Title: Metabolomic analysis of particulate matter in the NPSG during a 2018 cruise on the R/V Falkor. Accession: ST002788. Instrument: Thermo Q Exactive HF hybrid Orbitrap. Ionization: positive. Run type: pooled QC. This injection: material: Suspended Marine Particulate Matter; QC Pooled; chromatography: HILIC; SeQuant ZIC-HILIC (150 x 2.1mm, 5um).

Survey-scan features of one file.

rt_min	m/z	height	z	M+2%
6.69	236.150	5.6e4	-	-
6.69	96.056	5.3e4	-	-
6.69	325.202	5.3e4	-	-
6.69	244.118	5.1e4	-	-
6.69	357.191	5.0e4	-	-
6.69	127.112	4.3e4	-	-
6.69	137.071	4.3e4	-	-
6.69	140.107	3.8e4	-	-
6.71	222.149	6.5e4	-	-
6.71	256.264	5.7e4	-	-
6.71	183.138	4.8e4	-	-
6.71	221.117	4.0e4	-	-
6.72	87.094	1.1e5	-	-
6.74	259.118	4.6e4	-	-
6.75	239.164	5.0e4	-	-
6.75	107.050	4.5e4	-	-
6.75	160.133	4.4e4	-	-
6.75	225.124	3.5e4	-	-
6.77	108.081	5.3e4	-	-
6.77	97.040	5.1e4	-	-
6.77	186.944	4.8e4	-	-
6.77	313.997	4.8e4	-	-
6.77	452.250	4.0e4	-	-
6.77	295.191	3.7e4	-	-
6.79	340.197	4.8e4	-	-
6.80	158.027	4.0e4	-	-
6.80	147.081	3.8e4	-	-
6.80	100.040	3.3e4	-	-
6.82	154.123	4.3e4	-	-
6.82	165.063	4.0e4	-	-
6.83	164.057	1.0e5	-	-
6.83	269.088	8.4e4	-	-
6.83	85.065	4.3e4	-	-
6.83	96.081	3.7e4	-	-
6.85	95.050	7.5e4	-	-
6.85	126.103	7.0e4	-	-
6.86	291.070	6.4e4	-	-
6.86	259.009	3.9e4	-	-
6.86	334.223	3.6e4	-	-
6.86	158.015	3.2e4	-	-
6.88	283.116	3.4e4	-	-
6.89	191.107	3.8e4	-	-
6.91	196.133	4.1e4	-	-
6.92	127.112	4.6e4	-	-
6.92	149.133	4.2e4	-	-
6.92	153.128	3.8e4	-	-
6.92	434.239	3.7e4	-	-
6.92	240.123	3.6e4	-	-
6.92	442.869	3.5e4	-	-
6.92	299.185	3.3e4	-	-
6.94	150.058	6.4e4	-	-
6.94	165.063	4.1e4	-	-
6.94	183.113	4.0e4	-	-
6.94	124.004	3.8e4	-	-
6.94	136.076	3.8e4	-	-
6.94	198.113	3.3e4	-	-
6.94	289.165	3.3e4	-	-
6.96	136.051	1.8e5	-	-
6.96	93.138	5.2e4	-	-
6.96	138.137	4.4e4	-	-
6.96	253.180	3.7e4	-	-
6.97	139.143	1.5e5	-	-
6.97	176.092	1.0e5	-	-
6.97	130.050	5.6e4	-	-
6.97	113.096	4.4e4	-	-
6.97	115.087	4.1e4	-	-
6.97	139.050	4.1e4	-	-
6.97	100.040	3.7e4	-	-
6.97	450.270	3.6e4	-	-
6.97	404.228	3.2e4	-	-
6.99	107.072	4.3e4	-	-
6.99	415.104	4.1e4	-	-
7.00	278.212	5.1e4	-	-
7.02	151.035	8.1e4	-	-
7.02	134.118	3.8e4	-	-
7.02	239.985	3.2e4	-	-
7.02	199.181	3.2e4	-	-
7.03	224.128	4.2e4	-	-
7.03	158.027	3.8e4	-	-
7.03	337.205	3.5e4	-	-
7.03	143.107	3.4e4	-	-
7.05	123.007	4.5e4	-	-
7.05	184.097	4.1e4	-	-
7.06	96.089	3.4e4	-	-
7.09	105.045	4.6e4	-	-
7.09	165.063	3.9e4	-	-
7.09	207.102	3.8e4	-	-
7.09	119.069	3.3e4	-	-
7.11	205.090	5.2e4	-	-
7.11	152.047	3.7e4	-	-
7.12	147.113	3.6e4	-	-
7.12	207.138	3.5e4	-	-
7.12	198.113	3.4e4	-	-
7.14	141.031	1.4e5	-	-
7.14	153.128	4.5e4	-	-
7.15	136.087	2.0e5	-	-
7.15	167.093	1.8e5	-	-
7.15	73.077	1.7e5	-	-
7.15	114.067	1.5e5	-	-
7.15	144.077	1.2e5	-	-
7.15	216.124	1.0e5	-	-
7.15	207.124	9.6e4	-	-
7.15	127.062	8.1e4	-	-
7.15	189.113	8.1e4	-	-
7.15	131.082	7.3e4	-	-
7.15	108.056	7.0e4	-	-
7.15	100.040	5.4e4	-	-
7.15	105.066	4.9e4	-	-
7.15	303.155	4.0e4	-	-
7.17	205.097	5.5e4	-	-
7.17	188.071	5.2e4	-	-
7.17	201.025	4.3e4	-	-
7.17	354.940	4.0e4	-	-
7.17	253.180	3.8e4	-	-
7.17	290.269	3.1e4	-	-
7.17	192.138	2.9e4	-	-
7.19	418.244	4.6e4	-	-
7.19	214.144	3.6e4	-	-
7.19	424.254	3.3e4	-	-
7.20	158.154	7.2e4	-	-
7.20	130.967	4.5e4	-	-
7.20	272.150	3.7e4	-	-
7.20	331.175	3.2e4	-	-
7.20	136.076	3.2e4	-	-
7.22	347.145	1.9e5	-	-
7.22	183.113	3.4e4	-	-
7.22	165.102	2.9e4	-	-
7.23	225.079	8.6e4	-	-
7.25	175.112	3.1e4	-	-
7.26	186.113	1.5e5	-	-
7.26	176.128	1.1e5	-	-
7.26	348.149	3.4e4	-	-
7.26	165.063	3.1e4	-	-
7.26	140.107	2.8e4	-	-
7.29	147.081	3.3e4	-	-
7.31	133.101	5.8e4	-	-
7.31	376.197	3.6e4	-	-
7.31	228.160	3.5e4	-	-
7.31	225.123	3.4e4	-	-
7.31	357.099	3.2e4	-	-
7.32	290.269	3.9e4	-	-
7.32	145.979	3.6e4	-	-
7.32	338.181	3.3e4	-	-
7.34	396.223	4.1e4	-	-
7.34	335.190	3.7e4	-	-
7.34	238.988	3.1e4	-	-
7.35	112.051	2.3e5	-	-
7.35	94.546	1.8e5	-	-
7.35	186.944	3.1e4	-	-
7.35	224.128	3.0e4	-	-
7.37	127.050	8.4e4	-	-
7.37	112.062	6.2e4	-	-
7.37	116.002	3.5e4	-	-
7.37	125.091	3.4e4	-	-
7.37	185.154	2.9e4	-	-
7.38	244.093	7.3e4	-	-
7.38	127.112	3.9e4	-	-
7.38	134.118	3.5e4	-	-
7.40	96.045	5.0e4	-	-
7.40	131.082	3.3e4	-	-
7.40	183.113	2.9e4	-	-
7.41	143.107	3.3e4	-	-
7.45	186.160	3.9e4	-	-
7.46	72.045	3.3e4	-	-
7.48	121.966	7.0e4	-	-
7.48	284.295	4.7e4	-	-
7.48	149.133	4.3e4	-	-
7.48	119.069	4.0e4	-	-
7.48	130.050	3.7e4	-	-
7.48	336.165	3.4e4	-	-
7.49	156.058	1.8e5	-	-
7.49	135.030	1.3e5	-	-
7.49	144.077	4.8e4	-	-
7.49	76.076	3.4e4	-	-
7.51	138.028	6.9e4	-	-
7.51	203.092	4.8e4	-	-
7.51	142.123	4.0e4	-	-
7.51	184.097	3.9e4	-	-
7.51	196.133	3.9e4	-	-
7.52	88.040	6.8e4	-	-
7.52	316.176	4.7e4	-	-
7.52	360.202	4.2e4	-	-
7.52	434.239	3.4e4	-	-
7.52	136.076	3.4e4	-	-
7.54	213.109	2.4e5	-	-
7.54	174.113	1.2e5	-	-
7.54	216.107	1.1e5	-	-
7.54	172.116	1.0e5	-	-
7.54	256.079	9.6e4	-	-
7.54	143.067	8.1e4	-	-
7.54	292.139	6.6e4	-	-
7.54	84.045	5.1e4	-	-
7.54	143.070	4.7e4	-	-
7.54	156.051	4.6e4	-	-
7.54	225.124	4.1e4	-	-
7.54	167.143	4.0e4	-	-
7.54	397.973	3.6e4	-	-
7.54	140.021	3.5e4	-	-
7.54	132.066	3.5e4	-	-
7.54	271.117	3.4e4	-	-
7.54	214.144	3.3e4	-	-
7.55	158.081	2.1e5	-	-
7.55	110.035	5.5e4	-	-
7.55	147.117	4.9e4	-	-
7.55	153.041	4.8e4	-	-
7.55	141.066	4.6e4	-	-
7.55	256.264	4.3e4	-	-
7.55	207.102	4.0e4	-	-
7.55	357.191	3.4e4	-	-
7.57	131.118	1.9e5	-	-
7.57	163.033	5.4e4	-	-
7.57	172.181	5.3e4	-	-
7.57	334.223	4.8e4	-	-
7.57	338.181	4.7e4	-	-
7.57	165.128	4.5e4	-	-
7.57	442.869	4.4e4	-	-
7.57	165.064	4.1e4	-	-
7.57	207.138	4.1e4	-	-
7.57	173.117	3.6e4	-	-
7.57	317.160	3.1e4	-	-
7.58	285.145	7.8e4	-	-
7.58	280.176	4.1e4	-	-
7.58	337.205	3.6e4	-	-
7.60	122.547	5.1e4	-	-
7.60	85.077	4.4e4	-	-
7.60	251.128	4.3e4	-	-
7.60	424.254	3.9e4	-	-
7.62	105.954	6.1e4	-	-
7.62	239.985	4.7e4	-	-
7.62	354.940	4.1e4	-	-
7.63	275.091	5.9e4	-	-
7.63	340.349	3.3e4	-	-
7.65	224.128	4.3e4	-	-
7.66	225.149	3.9e4	-	-
7.68	314.998	4.9e4	-	-
7.68	166.050	4.4e4	-	-
7.68	218.103	4.1e4	-	-
7.69	168.069	1.5e5	-	-
7.69	374.218	3.7e4	-	-
7.69	219.990	3.5e4	-	-
7.69	396.223	3.2e4	-	-
7.71	181.128	1.8e5	-	-
7.71	194.085	1.5e5	-	-
7.71	206.139	6.9e4	-	-
7.71	397.973	4.3e4	-	-
7.71	376.197	3.5e4	-	-
7.72	149.060	3.8e4	-	-
7.74	116.002	3.9e4	-	-
7.74	99.092	3.8e4	-	-
7.75	221.024	4.8e4	-	-
7.75	154.098	3.9e4	-	-
7.75	253.180	3.9e4	-	-
7.75	164.101	3.8e4	-	-
7.75	142.086	3.6e4	-	-
7.75	223.987	3.6e4	-	-
7.77	237.987	1.1e5	-	-
7.77	168.102	7.8e4	-	-
7.77	311.186	3.9e4	-	-
7.77	149.043	3.6e4	-	-
7.77	418.244	3.6e4	-	-
7.77	137.071	3.4e4	-	-
7.77	85.029	3.4e4	-	-
7.78	167.054	6.1e4	-	-
7.78	442.869	3.6e4	-	-
7.78	285.133	3.2e4	-	-
7.78	183.138	3.0e4	-	-
7.82	124.004	5.2e4	-	-
7.82	410.239	4.5e4	-	-
7.82	297.170	4.4e4	-	-
7.82	136.022	4.1e4	-	-
7.82	314.002	3.7e4	-	-
7.83	166.086	2.0e5	-	-
7.83	189.124	7.6e4	-	-
7.83	226.022	4.7e4	-	-
7.85	259.009	6.0e4	-	-
7.85	231.983	3.7e4	-	-
7.85	239.164	3.6e4	-	-
7.85	224.128	3.4e4	-	-
7.85	271.117	3.2e4	-	-
7.85	192.102	2.9e4	-	-
7.86	130.967	5.2e4	-	-
7.86	332.170	4.8e4	-	-
7.86	144.085	4.6e4	-	-
7.86	200.042	4.1e4	-	-
7.86	142.123	3.5e4	-	-
7.88	238.988	4.5e4	-	-
7.88	225.123	3.3e4	-	-
7.88	136.076	3.3e4	-	-
7.89	280.176	5.6e4	-	-
7.89	130.050	5.4e4	-	-
7.89	147.113	4.3e4	-	-
7.89	374.218	3.2e4	-	-
7.91	72.081	1.4e5	-	-
7.92	394.244	4.4e4	-	-
7.92	184.105	3.2e4	-	-
7.94	94.546	2.4e5	-	-
7.94	180.045	9.1e4	-	-
7.94	122.547	3.8e4	-	-
7.94	227.092	3.4e4	-	-
7.95	80.132	1.7e5	-	-
7.95	213.112	8.9e4	-	-
7.95	191.074	8.0e4	-	-
7.95	177.091	4.5e4	-	-
7.95	127.112	3.8e4	-	-
7.95	173.117	3.7e4	-	-
7.95	338.218	3.5e4	-	-
7.95	335.189	3.1e4	-	-
7.95	147.081	3.0e4	-	-
7.95	177.055	3.0e4	-	-
7.97	228.135	6.8e4	-	-
7.97	278.212	4.9e4	-	-
7.97	390.213	4.2e4	-	-
7.97	167.154	3.8e4	-	-
7.97	257.102	3.8e4	-	-
7.97	297.170	3.8e4	-	-
7.97	346.223	3.6e4	-	-
7.98	225.149	4.3e4	-	-
7.98	125.130	4.3e4	-	-
7.98	290.269	3.9e4	-	-
7.98	340.349	3.5e4	-	-
8.00	123.117	9.6e4	-	-
8.01	152.047	4.7e4	-	-
8.01	179.143	4.0e4	-	-
8.01	275.149	3.9e4	-	-
8.01	142.086	3.9e4	-	-
8.01	264.181	3.2e4	-	-
8.05	149.082	2.2e5	-	-
8.05	138.103	2.2e5	-	-
8.05	152.082	2.0e5	-	-
8.05	163.098	2.0e5	-	-
8.05	167.093	1.9e5	-	-
8.05	101.071	1.7e5	-	-
8.05	216.124	1.7e5	-	-
8.05	148.087	1.3e5	-	-
8.05	138.066	1.3e5	-	-
8.05	173.082	1.3e5	-	-
8.05	220.119	1.2e5	-	-
8.05	198.124	1.0e5	-	-
8.05	189.113	8.9e4	-	-
8.05	232.119	8.0e4	-	-
8.05	137.071	6.8e4	-	-
8.05	226.108	6.5e4	-	-
8.05	153.102	6.3e4	-	-
8.05	129.066	6.2e4	-	-
8.05	131.082	6.1e4	-	-
8.05	96.081	5.4e4	-	-
8.05	218.103	4.9e4	-	-
8.05	96.045	4.5e4	-	-
8.05	183.113	4.2e4	-	-
8.05	214.108	4.1e4	-	-
8.06	95.049	4.6e4	-	-
8.06	60.058	3.3e4	-	-
8.06	149.133	3.1e4	-	-
8.06	126.896	2.7e4	-	-
8.08	185.957	5.1e4	-	-
8.09	200.934	4.6e4	-	-
8.11	285.905	9.9e4	-	-
8.11	347.887	5.6e4	-	-
8.11	244.878	5.0e4	-	-
8.11	395.759	4.9e4	-	-
8.11	190.144	4.4e4	-	-
8.11	251.128	4.1e4	-	-
8.11	134.081	3.7e4	-	-
8.11	290.196	3.7e4	-	-
8.12	281.909	8.5e4	-	-
8.12	346.222	3.4e4	-	-
8.12	119.069	3.3e4	-	-
8.14	94.546	2.3e5	-	-
8.14	103.051	3.7e4	-	-
8.15	242.880	6.5e4	-	-
8.17	204.965	2.0e5	-	-
8.17	178.108	1.4e5	-	-
8.17	243.958	6.4e4	-	-
8.17	95.049	5.9e4	-	-
8.17	467.727	5.5e4	-	-
8.17	189.098	4.4e4	-	-
8.17	260.891	4.1e4	-	-
8.17	202.932	3.8e4	-	-
8.17	224.128	3.8e4	-	-
8.17	302.935	3.5e4	-	-
8.17	106.066	2.9e4	-	-
8.18	202.967	1.6e5	-	-
8.18	226.983	1.4e5	-	-
8.18	64.017	7.1e4	-	-
8.18	397.757	7.0e4	-	-
8.18	241.960	6.7e4	-	-
8.18	188.952	5.6e4	-	-
8.18	165.064	4.4e4	-	-
8.18	84.045	4.4e4	-	-
8.18	269.175	3.9e4	-	-
8.18	96.056	3.7e4	-	-
8.18	275.149	3.6e4	-	-
8.20	399.755	5.9e4	-	-
8.20	288.862	5.2e4	-	-
8.20	105.045	3.6e4	-	-
8.20	339.833	3.5e4	-	-
8.21	283.907	1.5e5	-	-
8.21	107.050	3.7e4	-	-
8.21	318.155	3.6e4	-	-
8.21	222.149	3.5e4	-	-
